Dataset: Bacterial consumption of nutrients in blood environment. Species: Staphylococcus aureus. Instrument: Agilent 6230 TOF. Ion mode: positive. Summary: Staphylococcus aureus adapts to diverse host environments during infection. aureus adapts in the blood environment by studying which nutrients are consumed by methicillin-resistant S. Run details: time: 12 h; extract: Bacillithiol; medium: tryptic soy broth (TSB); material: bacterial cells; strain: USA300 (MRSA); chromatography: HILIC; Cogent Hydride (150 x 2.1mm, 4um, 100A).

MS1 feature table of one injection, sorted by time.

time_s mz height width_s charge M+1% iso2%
115 246.100 1.4e4 7 - - -
115 253.121 7.3e3 6 - - -
115 412.172 6.6e3 16 - - -
116 523.478 4.4e4 44 1 40 -
116 215.107 2.0e4 6 - - -
116 125.088 1.3e4 9 - - -
116 390.110 1.1e4 11 - - -
116 296.150 1.1e4 40 - - -
116 232.128 1.1e4 5 - - -
116 262.137 1.0e4 8 - - -
116 280.171 9.8e3 13 - - -
116 226.180 8.3e3 8 - - -
116 136.128 8.1e3 36 - - -
116 209.155 7.8e3 7 - - -
116 245.134 7.7e3 7 - - -
116 388.248 7.4e3 4 - - -
116 458.384 7.3e3 19 - - -
116 358.221 6.3e3 12 - - -
116 468.396 6.2e3 77 - - -
116 531.214 6.0e3 8 - - -
117 231.126 3.2e4 9 - - -
117 199.184 2.7e4 36 - - -
117 265.157 2.3e4 7 - - -
117 571.230 1.2e4 13 - - -
117 293.185 8.9e3 36 - - -
117 437.219 8.4e3 15 - - -
117 129.056 7.1e3 7 - - -
118 129.103 4.9e4 103 - - -
118 133.120 3.1e4 8 - - -
118 368.127 2.9e4 11 1 27 -
118 629.298 2.7e4 217 - - -
118 220.089 2.2e4 7 - - -
118 377.241 2.2e4 6 - - -
118 401.130 7.5e3 7 - - -
118 217.197 6.7e3 14 - - -
118 214.120 6.4e3 7 - - -
118 305.248 5.9e3 7 - - -
119 455.221 3.2e4 11 1 33 -
119 487.163 2.5e4 10 1 24 -
119 163.130 2.4e4 8 - - -
119 477.206 1.4e4 12 - - -
119 271.126 1.3e4 6 - - -
119 151.129 1.1e4 53 - - -
119 152.065 1.1e4 6 - - -
119 197.123 1.0e4 15 - - -
119 695.487 7.2e3 36 - - -
119 372.243 5.6e3 8 - - -
120 151.100 2.7e4 7 - - -
120 320.105 2.6e4 8 - - -
120 168.126 2.4e4 8 - - -
120 172.133 1.6e4 19 - - -
120 361.134 1.4e4 7 - - -
120 182.128 1.0e4 6 - - -
120 83.060 6.7e3 7 - - -
120 508.235 5.7e3 12 - - -
121 165.070 1.6e4 7 - - -
121 371.219 1.1e4 4 - - -
121 90.057 9.9e3 8 - - -
121 432.278 6.2e3 16 - - -
122 265.098 3.7e4 8 - - -
122 453.209 1.9e4 10 - - -
122 250.122 1.4e4 8 - - -
122 192.092 1.2e4 10 - - -
122 527.195 1.2e4 7 - - -
122 214.073 8.9e3 6 - - -
122 70.065 7.1e3 10 - - -
122 358.217 5.5e3 5 - - -
123 485.182 1.9e4 14 - - -
123 457.200 1.1e4 4 - - -
123 113.070 9.6e3 7 - - -
123 174.149 9.5e3 8 - - -
123 397.214 7.4e3 9 - - -
123 178.135 7.0e3 5 - - -
123 527.259 6.1e3 4 - - -
123 403.212 5.8e3 10 - - -
124 107.084 4.8e4 4 - - -
124 149.098 3.0e4 4 - - -
124 135.094 2.0e4 4 - - -
124 519.341 1.2e4 9 - - -
124 705.272 1.1e4 237 - - -
124 520.343 1.0e4 42 - - -
124 275.074 9.8e3 5 - - -
124 215.045 9.0e3 6 - - -
124 479.287 7.8e3 12 - - -
124 441.233 7.4e3 100 - - -
124 465.259 6.8e3 41 - - -
124 333.203 6.2e3 7 - - -
124 166.103 5.7e3 12 - - -
125 486.281 6.2e3 6 - - -
125 625.347 6.2e3 61 - - -
125 431.238 6.0e3 6 - - -
126 284.108 1.2e4 21 - - -
126 533.399 7.2e3 55 - - -
126 274.096 6.9e3 6 - - -
126 138.054 6.1e3 16 - - -
127 287.141 1.7e4 11 - - -
127 168.069 1.3e4 6 - - -
127 410.196 1.1e4 6 - - -
127 285.105 7.2e3 27 - - -
127 515.196 5.8e3 13 - - -
128 161.135 1.5e4 53 - - -
128 360.100 1.1e4 7 - - -
128 310.204 9.4e3 70 - - -
128 167.097 6.8e3 10 - - -
129 298.098 3.1e4 6 - - -
129 338.119 2.2e4 9 - - -
129 339.127 1.3e4 12 - - -
129 762.526 1.3e4 9 1 75 -
129 188.132 9.3e3 6 - - -
129 57.070 6.4e3 33 - - -
130 558.375 1.5e4 7 - - -
130 449.218 1.1e4 6 - - -
130 257.228 1.1e4 4 - - -
130 310.201 8.1e3 9 - - -
130 560.417 5.7e3 5 - - -
131 195.127 3.8e4 10 - - -
131 212.154 3.0e4 8 - - -
131 218.154 1.8e4 13 - - -
131 587.265 8.0e3 7 - - -
131 458.386 7.8e3 17 - - -
132 457.156 1.8e4 8 - - -
132 135.108 1.4e4 7 - - -
132 294.126 9.5e3 9 - - -
132 356.142 9.0e3 13 - - -
132 408.249 8.1e3 4 - - -
133 240.102 4.0e4 10 - - -
133 399.248 1.6e4 34 - - -
133 471.113 1.4e4 13 - - -
133 264.116 9.4e3 15 - - -
133 660.314 9.1e3 68 - - -
133 669.370 6.0e3 58 - - -
134 171.045 2.9e4 30 - - -
134 266.117 1.5e4 6 - - -
134 198.076 1.2e4 7 - - -
134 449.205 7.6e3 5 - - -
134 343.142 6.8e3 5 - - -
134 524.375 6.6e3 16 - - -
134 471.215 6.6e3 17 - - -
134 231.113 6.1e3 4 - - -
135 112.999 2.6e4 32 - - -
135 127.016 2.0e4 85 - - -
135 244.195 8.3e3 40 - - -
135 137.034 6.9e3 4 - - -
135 424.242 6.0e3 7 - - -
135 189.119 5.5e3 9 - - -
136 107.105 2.7e4 84 - - -
136 85.082 1.3e4 103 - - -
136 518.263 1.2e4 15 - - -
136 518.350 1.2e4 52 - - -
136 451.204 1.1e4 13 - - -
136 244.142 9.6e3 25 - - -
136 400.317 9.2e3 24 - - -
136 496.294 8.9e3 8 - - -
136 408.308 6.3e3 13 - - -
137 711.097 3.7e4 227 - - -
137 238.098 2.5e4 12 - - -
137 511.208 2.3e4 10 1 27 -
137 165.146 1.6e4 66 - - -
137 377.332 1.0e4 67 - - -
137 155.118 8.2e3 69 - - -
137 391.294 7.6e3 17 - - -
137 479.277 6.5e3 9 - - -
137 571.231 6.4e3 5 - - -
138 121.118 4.2e4 74 - - -
138 520.416 1.8e4 66 - - -
138 770.158 1.4e4 247 - - -
138 451.303 1.1e4 8 - - -
138 473.114 1.0e4 44 - - -
138 325.328 7.1e3 101 - - -
138 719.356 7.0e3 67 - - -
138 297.295 6.9e3 33 - - -
138 307.171 5.7e3 11 - - -
139 269.107 3.4e4 57 1 27 -
139 325.118 1.6e4 9 - - -
139 372.256 1.6e4 9 - - -
139 450.284 1.5e4 9 - - -
139 664.460 1.1e4 154 - - -
139 336.326 1.0e4 188 - - -
139 303.133 9.5e3 27 - - -
139 280.166 7.3e3 12 - - -
139 83.060 7.0e3 52 - - -
139 486.282 6.4e3 45 - - -
140 216.200 3.5e4 70 - - -
140 163.129 2.9e4 33 - - -
140 165.115 2.6e4 65 - - -
140 257.160 8.5e3 6 - - -
140 71.050 7.5e3 65 - - -
140 78.055 6.4e3 33 - - -
140 402.183 6.2e3 6 - - -
141 397.221 1.3e4 14 - - -
141 377.205 8.8e3 64 - - -
141 271.138 8.6e3 18 - - -
141 403.219 6.9e3 32 - - -
141 279.108 6.3e3 4 - - -
141 226.187 6.0e3 34 - - -
141 260.169 5.7e3 8 - - -
141 152.074 5.7e3 27 - - -
142 185.089 2.2e4 87 - - -
142 537.388 9.9e3 34 - - -
142 478.213 9.0e3 41 - - -
142 690.482 6.9e3 5 - - -
143 148.130 3.8e4 103 - - -
143 133.121 3.5e4 84 - - -
143 98.984 2.6e4 84 - - -
143 355.124 2.5e4 32 1 20 -
143 140.105 1.1e4 64 - - -
143 457.356 8.7e3 56 - - -
143 230.129 8.2e3 52 - - -
143 200.194 6.4e3 40 - - -
143 72.045 5.7e3 12 - - -
144 182.131 1.2e4 39 - - -
144 843.425 1.2e4 11 - - -
144 340.342 1.0e4 116 - - -
144 380.216 7.9e3 8 - - -
144 539.227 7.8e3 5 - - -
144 377.210 7.5e3 12 - - -
144 358.230 6.3e3 13 - - -
144 701.334 6.1e3 47 - - -
144 263.188 5.9e3 45 - - -
144 307.169 5.6e3 17 - - -
145 100.039 1.5e4 8 - - -
145 315.128 9.0e3 11 - - -
145 227.111 8.3e3 44 - - -
145 451.212 6.2e3 36 - - -
145 495.216 5.9e3 8 - - -
146 494.199 1.5e4 9 - - -
146 328.139 1.4e4 8 - - -
146 135.111 1.4e4 49 - - -
146 315.179 1.2e4 70 - - -
146 327.127 1.2e4 23 - - -
146 439.191 9.6e3 11 - - -
146 709.504 9.0e3 80 - - -
146 310.317 8.8e3 136 - - -
146 55.053 7.5e3 65 - - -
146 760.496 6.8e3 9 - - -
146 437.238 6.2e3 8 - - -
147 204.104 1.4e4 6 - - -
147 259.194 8.9e3 49 - - -
147 413.220 7.3e3 69 - - -
147 519.356 7.2e3 48 - - -
147 194.073 6.5e3 4 - - -
147 727.523 6.0e3 36 - - -
148 455.177 1.5e4 10 - - -
148 218.160 1.3e4 6 - - -
148 753.473 7.7e3 27 - - -
148 721.498 6.7e3 161 - - -
148 531.217 6.6e3 58 - - -
148 351.168 5.9e3 11 - - -
148 166.107 5.6e3 17 - - -
148 459.311 5.5e3 16 - - -
149 537.510 4.8e4 49 1 38 -
149 175.100 3.6e4 55 - - -
149 116.108 3.0e4 121 - - -
149 162.148 2.1e4 98 - - -
149 411.168 1.2e4 8 - - -
149 323.073 9.3e3 39 - - -
149 412.164 7.0e3 30 - - -
150 177.151 2.5e4 51 - - -
150 387.146 2.4e4 12 1 24 -
150 103.090 1.6e4 84 - - -
150 129.059 1.3e4 24 - - -
150 310.121 1.2e4 24 - - -
150 296.156 9.0e3 5 - - -
150 217.195 8.2e3 28 - - -
150 341.249 7.8e3 13 - - -
150 297.290 6.9e3 6 - - -
150 363.310 6.3e3 36 - - -
150 270.148 6.2e3 49 - - -
150 371.128 6.2e3 6 - - -
150 611.632 6.0e3 38 - - -
150 103.127 5.7e3 21 - - -
150 432.282 5.6e3 10 - - -
151 172.134 1.8e4 53 - - -
151 280.269 1.6e4 118 - - -
151 342.341 1.6e4 109 - - -
151 179.165 9.8e3 94 - - -
151 176.134 9.1e3 25 - - -
152 552.512 2.9e4 49 1 23 -
152 279.166 2.9e4 80 1 25 -
152 350.150 1.9e4 91 - - -
152 838.351 1.6e4 239 - - -
152 726.525 1.3e4 57 - - -
152 423.236 1.3e4 69 - - -
152 657.032 1.3e4 225 - - -
152 767.485 1.1e4 29 1 50 -
152 517.370 8.4e3 228 - - -
152 542.256 7.6e3 72 - - -
152 297.294 6.8e3 35 - - -
152 127.084 6.7e3 7 - - -
152 339.140 6.2e3 9 - - -
152 479.284 6.2e3 25 - - -
153 73.066 2.9e4 70 - - -
153 340.231 2.4e4 69 - - -
153 715.091 1.0e4 223 - - -
153 258.104 9.8e3 14 - - -
153 93.091 9.1e3 66 - - -
153 391.291 8.4e3 26 - - -
153 641.376 8.0e3 52 - - -
153 299.128 7.5e3 12 - - -
153 305.249 7.0e3 37 - - -
153 332.109 6.7e3 8 - - -
153 724.518 6.3e3 45 - - -
153 80.948 6.2e3 29 - - -
153 521.418 6.1e3 26 - - -
153 638.659 5.5e3 13 - - -
154 236.119 3.1e4 13 - - -
154 257.121 1.7e4 15 - - -
154 521.339 1.2e4 11 - - -
154 824.223 1.0e4 244 - - -
154 310.199 7.8e3 34 - - -
154 437.230 7.3e3 19 - - -
154 465.367 5.9e3 32 - - -
154 536.217 5.8e3 6 - - -
154 338.164 5.6e3 7 - - -
155 749.297 2.3e4 239 - - -
155 256.269 1.5e4 117 - - -
155 182.127 1.3e4 7 - - -
155 472.174 8.4e3 15 - - -
155 467.238 6.6e3 24 - - -
155 166.102 5.5e3 9 - - -
156 471.161 3.5e4 13 - - -
156 167.085 3.2e4 8 - - -
156 149.115 2.4e4 9 - - -
156 205.067 1.9e4 40 - - -
156 145.100 1.6e4 9 - - -
156 257.171 9.5e3 17 - - -
156 449.195 9.5e3 28 - - -
156 311.113 8.6e3 6 - - -
156 129.057 7.8e3 23 - - -
156 575.417 7.3e3 38 - - -
156 436.228 6.6e3 36 - - -
156 402.191 5.8e3 18 - - -
156 722.503 5.8e3 51 - - -
157 464.355 1.6e4 53 - - -
157 360.136 1.5e4 14 - - -
157 410.205 9.9e3 30 - - -
157 250.171 9.4e3 8 - - -
157 525.235 6.4e3 35 - - -
158 300.271 4.9e4 9 1 21 -
158 228.196 2.2e4 8 - - -
158 297.108 1.4e4 12 - - -
158 290.190 1.1e4 9 - - -
158 356.330 1.1e4 5 - - -
158 212.112 1.1e4 10 - - -
159 463.331 1.8e4 9 - - -
159 271.144 1.4e4 13 - - -
159 420.160 1.1e4 14 - - -
159 458.385 7.4e3 14 - - -
159 441.347 6.1e3 6 - - -
159 358.231 5.5e3 17 - - -
160 293.130 3.8e4 9 - - -
160 300.113 2.7e4 10 - - -
160 325.051 2.1e4 38 - - -
160 217.197 6.7e3 20 - - -
160 294.128 6.0e3 4 - - -
160 172.184 5.7e3 11 - - -
162 157.134 6.2e3 39 - - -
163 503.191 2.7e4 14 1 32 18
163 521.203 1.4e4 6 - - -
163 723.515 1.3e4 63 - - -
163 253.158 8.7e3 7 - - -
164 740.546 2.0e4 48 1 49 -
164 300.207 1.3e4 22 - - -
164 511.210 9.3e3 15 - - -
164 431.238 6.1e3 26 - - -
165 137.064 3.3e4 10 - - -
165 443.176 9.0e3 32 - - -
165 906.527 8.2e3 9 - - -
165 466.352 6.8e3 15 - - -
165 319.142 6.3e3 20 - - -
165 432.282 5.8e3 13 - - -
165 295.216 5.7e3 10 - - -
166 325.155 3.8e4 9 1 19 -
166 731.486 3.7e4 57 1 41 -
166 523.136 3.2e4 10 1 19 36
166 186.081 2.1e4 14 - - -
166 988.569 1.8e4 18 1 53 -
166 205.079 1.7e4 4 - - -
166 303.136 1.6e4 7 - - -
166 568.121 1.6e4 11 - - -
166 120.048 1.2e4 10 - - -
166 581.092 1.2e4 18 - - -
166 410.191 1.1e4 15 - - -
166 974.554 9.4e3 16 - - -
166 411.178 8.8e3 11 - - -
166 482.190 8.1e3 10 - - -
166 281.145 6.7e3 6 - - -
166 780.607 6.0e3 5 - - -
166 639.050 5.6e3 6 - - -
167 823.220 2.3e4 248 - - -
167 590.104 1.3e4 18 - - -
167 298.122 8.6e3 9 - - -
167 304.042 8.2e3 19 - - -
167 583.091 7.7e3 15 - - -
167 279.218 7.1e3 102 - - -
168 245.113 3.1e4 4 - - -
168 302.045 2.3e4 23 - - -
168 388.258 7.2e3 41 - - -
168 479.294 6.3e3 10 - - -
168 226.123 5.9e3 38 - - -
